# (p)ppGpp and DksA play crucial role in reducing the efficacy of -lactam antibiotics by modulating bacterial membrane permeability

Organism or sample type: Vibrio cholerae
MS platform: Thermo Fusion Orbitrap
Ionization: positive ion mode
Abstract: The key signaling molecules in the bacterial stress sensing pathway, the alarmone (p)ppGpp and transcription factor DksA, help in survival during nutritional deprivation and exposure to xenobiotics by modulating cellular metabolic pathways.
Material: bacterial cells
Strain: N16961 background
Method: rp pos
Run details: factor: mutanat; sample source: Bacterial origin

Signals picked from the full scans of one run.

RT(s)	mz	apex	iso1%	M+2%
345	181.0020	6.4e3	-	-
345	193.0288	5.5e3	-	-
345	197.1151	5.5e3	-	-
345	163.0182	4.5e3	-	-
345	185.0058	3.8e3	-	-
345	279.2725	3.8e3	-	-
346	234.9462	4.6e3	-	-
346	285.2790	4.6e3	-	-
346	123.0442	4.4e3	-	-
348	113.0598	1.8e4	-	-
348	417.2347	6.2e3	-	-
348	608.6693	6.0e3	-	-
348	137.0296	4.9e3	-	-
348	104.0707	4.3e3	-	-
348	252.1887	4.1e3	-	-
350	460.2402	3.2e4	-	-
350	300.1919	1.8e4	-	-
350	588.2991	1.7e4	-	-
350	165.0909	1.6e4	-	-
350	313.2141	6.6e3	-	-
350	469.0993	6.5e3	-	-
350	229.0683	6.3e3	-	-
350	173.0798	5.5e3	-	-
350	302.1445	4.7e3	-	-
350	81.0172	4.1e3	-	-
352	474.2560	4.9e4	21	-
352	314.2074	4.0e4	-	-
352	359.2653	3.5e4	-	-
352	483.7318	3.1e4	-	-
352	514.2929	2.9e4	-	-
352	565.7937	2.0e4	-	-
352	302.2075	1.5e4	-	-
352	434.7804	8.8e3	-	-
352	217.1071	8.7e3	-	-
352	343.1984	7.4e3	-	-
352	256.0792	3.7e3	-	-
354	185.0808	3.6e4	-	-
354	343.7079	1.4e4	53	-
354	394.3471	5.9e3	-	-
354	137.0598	5.0e3	-	-
354	242.2196	4.4e3	-	-
354	227.2370	4.4e3	-	-
354	217.0319	4.4e3	-	-
354	207.2108	3.9e3	-	-
355	130.1591	1.0e4	-	-
355	390.1114	5.9e3	-	-
357	360.2131	1.0e4	-	-
357	277.2651	9.4e3	-	-
357	235.2462	7.2e3	-	-
357	265.2527	6.6e3	-	-
357	163.1482	6.6e3	-	-
357	139.0503	4.3e3	-	-
357	255.2683	4.3e3	-	-
357	199.0943	3.8e3	-	-
359	174.1278	6.8e3	-	-
359	164.9798	4.9e3	-	-
361	591.2985	4.9e4	-	-
361	344.1817	1.5e4	-	-
361	404.1270	1.2e4	-	-
361	165.1387	4.5e3	-	-
362	512.2708	9.3e3	94	-
362	214.0897	7.8e3	-	-
362	299.0795	5.8e3	-	-
362	115.0389	5.5e3	-	-
362	159.9692	4.6e3	-	-
362	158.1257	4.3e3	-	-
364	207.0628	5.0e4	11	-
364	261.1445	1.7e4	-	-
364	203.1278	5.9e3	-	-
364	250.2014	5.6e3	-	-
364	110.1046	5.3e3	-	-
366	162.9914	4.5e4	-	-
366	305.1571	3.8e4	-	-
366	283.1752	3.1e4	-	-
366	300.1997	2.0e4	-	-
366	463.2400	1.8e4	-	-
366	165.0910	1.8e4	-	-
366	138.0550	1.4e4	-	-
366	203.0162	9.0e3	-	-
366	225.1851	6.9e3	-	-
366	223.1693	6.9e3	-	-
366	167.0680	6.2e3	-	-
366	129.0544	5.6e3	-	-
366	280.0968	4.4e3	-	-
368	148.9758	2.6e4	-	-
368	183.1016	1.4e4	-	-
368	243.1340	9.6e3	-	-
368	178.9638	6.3e3	-	-
368	149.0962	5.9e3	-	-
368	252.1887	5.8e3	-	-
368	95.0605	4.7e3	-	-
368	195.0993	4.7e3	-	-
370	153.0339	2.5e4	-	-
370	150.0059	5.5e3	-	-
370	160.0969	5.3e3	-	-
370	168.0080	5.2e3	-	-
370	305.2519	4.9e3	-	-
370	236.2090	4.9e3	-	-
370	115.0387	4.8e3	-	-
370	164.1363	4.1e3	-	-
371	167.1067	1.7e4	-	-
371	173.1173	1.2e4	-	-
371	211.2057	5.7e3	-	-
371	253.2527	5.5e3	-	-
373	639.3463	1.1e4	-	-
373	155.0703	7.6e3	-	-
373	173.0803	7.4e3	-	-
373	248.9674	6.6e3	-	-
373	255.1956	6.1e3	-	-
373	143.9969	5.5e3	-	-
373	70.9806	5.3e3	-	-
373	243.1955	5.0e3	-	-
373	129.0660	4.3e3	-	-
373	281.0513	4.2e3	-	-
375	388.8358	3.0e4	66	-
375	320.1242	1.9e4	-	-
375	215.0890	1.3e4	-	-
375	426.5668	1.2e4	92	-
375	368.0825	1.1e4	-	-
375	203.1642	8.1e3	-	-
375	334.1764	6.0e3	-	-
375	144.1101	5.1e3	-	-
375	186.1570	3.2e3	-	-
377	373.0379	2.1e4	-	-
377	435.2459	1.5e4	-	-
377	112.1203	8.8e3	-	-
377	459.2765	7.5e3	-	-
377	81.0530	4.9e3	-	-
377	153.0526	4.9e3	-	-
377	137.0296	4.2e3	-	-
378	467.1021	2.4e4	-	-
378	223.2056	1.4e4	-	-
378	284.2948	1.1e4	-	-
378	448.5764	9.7e3	-	-
378	241.9541	5.0e3	-	-
380	623.3515	5.2e3	-	-
380	82.9450	4.4e3	-	-
382	429.2344	3.4e4	-	-
382	181.0287	2.0e4	-	-
382	271.1709	1.5e4	-	-
382	457.7510	1.4e4	-	-
382	250.1034	4.3e3	-	-
384	417.5493	1.7e4	-	-
384	157.0859	1.2e4	-	-
384	593.1578	9.9e3	-	-
384	135.0233	9.3e3	-	-
384	448.9107	8.5e3	-	-
384	149.1325	6.4e3	-	-
384	136.0758	5.1e3	-	-
384	211.1329	4.7e3	-	-
384	194.1468	4.6e3	-	-
384	104.0707	4.5e3	-	-
384	158.1257	4.4e3	-	-
385	508.2747	2.0e4	52	-
385	478.1462	9.7e3	-	-
385	302.1445	6.5e3	-	-
385	599.8309	5.2e3	-	-
385	115.0384	4.2e3	-	-
387	410.1925	1.2e4	-	-
387	531.3035	1.2e4	-	-
387	225.1824	1.1e4	-	-
387	278.1849	8.3e3	-	-
387	173.0807	7.3e3	-	-
387	181.0837	6.1e3	-	-
387	209.1148	4.8e3	-	-
387	359.3157	4.0e3	-	-
387	253.1795	3.6e3	-	-
389	543.7935	3.4e4	64	-
389	402.1986	3.3e4	-	-
389	316.2232	2.4e4	-	-
389	417.2342	2.2e4	-	-
389	163.1482	6.0e3	-	-
389	242.2196	5.5e3	-	-
389	153.0069	5.2e3	-	-
389	239.0890	5.0e3	-	-
389	224.0670	4.6e3	-	-
389	159.9692	4.4e3	-	-
391	343.1495	2.2e4	-	-
391	169.0859	1.2e4	-	-
391	191.0679	7.9e3	-	-
391	195.1380	6.8e3	-	-
391	469.0992	6.4e3	-	-
391	249.1850	5.2e3	-	-
391	285.2789	5.0e3	-	-
391	229.2163	5.0e3	-	-
391	220.1778	4.1e3	-	-
393	595.8247	3.9e4	63	-
393	473.7640	2.7e4	-	-
393	514.2207	2.1e4	-	-
393	115.0391	4.5e3	-	-
394	344.2280	4.9e4	-	-
394	349.1834	4.4e4	-	-
394	327.2014	3.0e4	-	-
394	109.0761	1.0e4	-	-
394	126.0551	6.1e3	-	-
394	152.9693	5.8e3	-	-
394	173.9849	4.9e3	-	-
394	241.1799	4.4e3	-	-
396	537.7933	3.7e4	-	-
396	677.8411	3.0e4	-	-
396	497.2665	3.0e4	-	-
396	521.7803	2.9e4	-	-
396	360.2130	2.5e4	-	-
396	305.2687	9.5e3	-	-
396	455.4072	8.3e3	-	-
396	544.7831	6.5e3	-	-
396	227.1643	5.6e3	-	-
396	215.0663	5.4e3	-	-
396	177.9925	4.3e3	-	-
396	117.1023	4.3e3	-	-
396	252.1887	4.0e3	-	-
396	211.0941	3.8e3	-	-
398	288.1918	1.7e4	-	-
398	594.1579	4.5e3	-	-
398	70.9806	4.3e3	-	-
398	195.0997	4.2e3	-	-
398	251.2007	4.1e3	-	-
400	334.1761	2.6e4	-	-
400	193.0835	8.5e3	-	-
400	387.2604	5.4e3	-	-
400	225.1479	4.6e3	-	-
400	103.0060	4.1e3	-	-
400	201.1122	4.1e3	-	-
401	206.0668	5.1e3	-	-
401	77.0599	5.0e3	-	-
401	150.0059	4.9e3	-	-
401	235.1904	4.8e3	-	-
401	137.0296	4.8e3	-	-
401	118.0945	4.1e3	-	-
401	352.2823	3.6e3	-	-
403	332.2181	3.7e4	-	-
403	651.7890	1.9e4	104	-
403	165.0910	1.5e4	-	-
403	116.1071	6.8e3	-	-
403	136.1050	6.0e3	-	-
403	139.0503	4.3e3	-	-
405	591.5909	3.4e4	110	-
405	165.0522	7.2e3	-	-
405	181.0842	5.1e3	-	-
407	450.5556	4.7e4	79	-
407	143.0703	1.6e4	-	-
407	187.0965	5.8e3	-	-
407	191.1431	4.9e3	-	-
409	403.2553	4.2e4	-	-
409	171.0992	3.6e4	-	-
409	86.0966	4.7e3	-	-
410	162.9914	4.0e4	-	-
410	707.8624	3.7e4	53	-
410	392.2180	1.8e4	-	-
410	165.0909	1.6e4	-	-
410	495.2447	9.3e3	-	-
410	158.1257	5.3e3	-	-
410	341.2665	5.2e3	-	-
410	215.0663	4.8e3	-	-
410	356.0694	4.8e3	-	-
410	255.1955	4.5e3	-	-
410	160.0969	4.4e3	-	-
412	149.9974	8.7e3	-	-
412	209.1900	8.7e3	-	-
412	217.0319	4.3e3	-	-
414	346.1973	3.4e4	16	-
414	125.0598	1.6e4	-	-
414	167.0679	7.6e3	-	-
414	421.3222	7.4e3	-	-
414	282.2793	5.9e3	-	-
416	657.3931	3.3e4	-	-
416	148.9757	2.6e4	-	-
416	505.2292	2.5e4	-	-
416	205.0119	9.3e3	-	-
416	520.1390	6.2e3	-	-
416	226.1590	5.7e3	-	-
416	76.0395	5.5e3	-	-
416	248.9674	5.0e3	-	-
416	148.0605	4.8e3	-	-
417	531.2128	1.8e4	-	-
417	135.0441	1.3e4	-	-
417	195.0628	9.1e3	-	-
417	241.2049	7.7e3	-	-
417	157.0260	7.1e3	-	-
417	235.2462	5.5e3	-	-
417	207.1591	5.4e3	-	-
417	164.1363	5.0e3	-	-
417	145.0496	4.8e3	-	-
417	153.0067	4.2e3	-	-
419	393.2096	4.8e4	-	-
419	371.2277	3.0e4	-	-
419	488.2718	1.2e4	-	-
419	168.0080	4.8e3	-	-
419	197.1173	4.4e3	-	-
421	445.5738	4.1e4	-	-
421	711.8749	1.8e4	-	-
421	185.0808	1.2e4	-	-
421	399.2423	7.0e3	-	-
421	394.3470	6.0e3	-	-
421	203.1278	5.8e3	-	-
421	310.3105	5.1e3	-	-
421	93.0700	5.0e3	-	-
421	159.1380	4.8e3	-	-
421	209.0784	4.7e3	-	-
423	708.3314	4.7e4	-	-
423	245.1860	3.5e4	-	-
423	141.0911	1.8e4	-	-
423	394.1973	1.7e4	-	-
423	165.0910	1.4e4	-	-
423	153.0910	1.3e4	-	-
423	307.1905	7.0e3	-	-
423	469.0991	6.0e3	-	-
424	477.1463	3.0e4	-	-
424	551.7984	2.9e4	37	-
424	131.0704	5.8e3	-	-
424	139.0503	4.8e3	-	-
426	289.1621	2.3e4	-	-
426	502.2873	2.2e4	-	-
426	159.9692	5.7e3	-	-
428	412.2397	4.9e4	52	-
428	209.1148	1.7e4	-	-
428	116.0166	5.0e3	-	-
428	348.1595	4.4e3	-	-
430	340.2596	3.4e4	-	-
430	362.2415	2.8e4	-	-
430	574.2622	1.5e4	-	-
430	417.2346	1.3e4	-	-
430	342.2388	8.5e3	-	-
430	543.3137	8.4e3	-	-
430	145.0860	7.1e3	-	-
430	137.0598	4.8e3	-	-
432	508.2759	2.2e4	-	-
432	506.6016	1.3e4	-	-
432	398.7557	1.0e4	-	-
432	208.1777	7.5e3	-	-
432	82.9450	5.4e3	-	-
433	583.3041	3.5e4	-	-
433	127.0754	2.8e4	-	-
433	148.9758	2.3e4	-	-
433	169.1223	1.6e4	-	-
433	171.1016	1.2e4	-	-
433	472.3494	1.0e4	-	-
433	156.1465	7.6e3	-	-
435	162.9914	4.4e4	-	-
435	455.2608	1.2e4	-	-
435	128.1071	8.5e3	-	-
435	213.1486	7.5e3	-	-
435	216.1288	5.5e3	-	-
435	313.2140	5.0e3	-	-
437	235.0941	1.1e4	-	-
437	91.0391	1.1e4	-	-
437	129.0545	6.1e3	-	-
437	265.2527	6.1e3	-	-
437	165.1274	5.9e3	-	-
439	528.3029	3.2e4	-	-
439	451.2183	1.8e4	-	-
439	431.2502	1.4e4	-	-
439	255.1956	5.7e3	-	-
439	79.0544	5.7e3	-	-
439	108.0809	5.0e3	-	-
440	607.3018	4.6e4	-	-
440	380.1816	2.3e4	-	-
440	586.3378	8.7e3	-	-
442	516.3017	1.6e4	-	-
442	183.1013	1.3e4	-	-
442	76.0395	5.1e3	-	-
442	195.0998	4.9e3	-	-
442	271.1694	4.8e3	-	-
444	521.2571	2.2e4	-	-
444	215.1642	1.5e4	-	-
444	141.0910	1.5e4	-	-
444	213.0734	1.4e4	-	-
444	165.0907	1.2e4	-	-
444	185.0808	9.8e3	-	-
444	479.1434	7.0e3	-	-
444	223.0956	4.5e3	-	-
446	477.2666	1.4e4	-	-
446	299.1264	7.6e3	-	-
446	226.1590	6.9e3	-	-
446	157.1588	6.5e3	-	-
446	247.0941	6.0e3	-	-
446	164.1363	4.7e3	-	-
448	629.3159	4.0e4	-	-
448	155.0295	3.3e4	-	-
448	602.3392	1.7e4	-	-
448	173.0807	9.8e3	-	-
448	207.1591	6.8e3	-	-
448	282.2792	5.1e3	-	-
449	584.8321	3.7e4	-	-
449	677.3668	3.3e4	-	-
449	375.7110	2.6e4	-	-
449	750.4146	2.1e4	-	-
449	334.7264	2.1e4	-	-
449	182.0812	1.1e4	-	-
449	279.1203	8.1e3	-	-
449	86.0602	8.1e3	-	-
449	177.0071	6.1e3	-	-
449	146.0812	5.8e3	-	-
449	253.2527	5.4e3	-	-
451	601.3555	1.8e4	-	-
451	596.2927	9.2e3	-	-
451	472.7763	7.2e3	-	-
451	115.1118	5.7e3	-	-
451	211.2057	5.5e3	-	-
451	172.1414	4.5e3	-	-
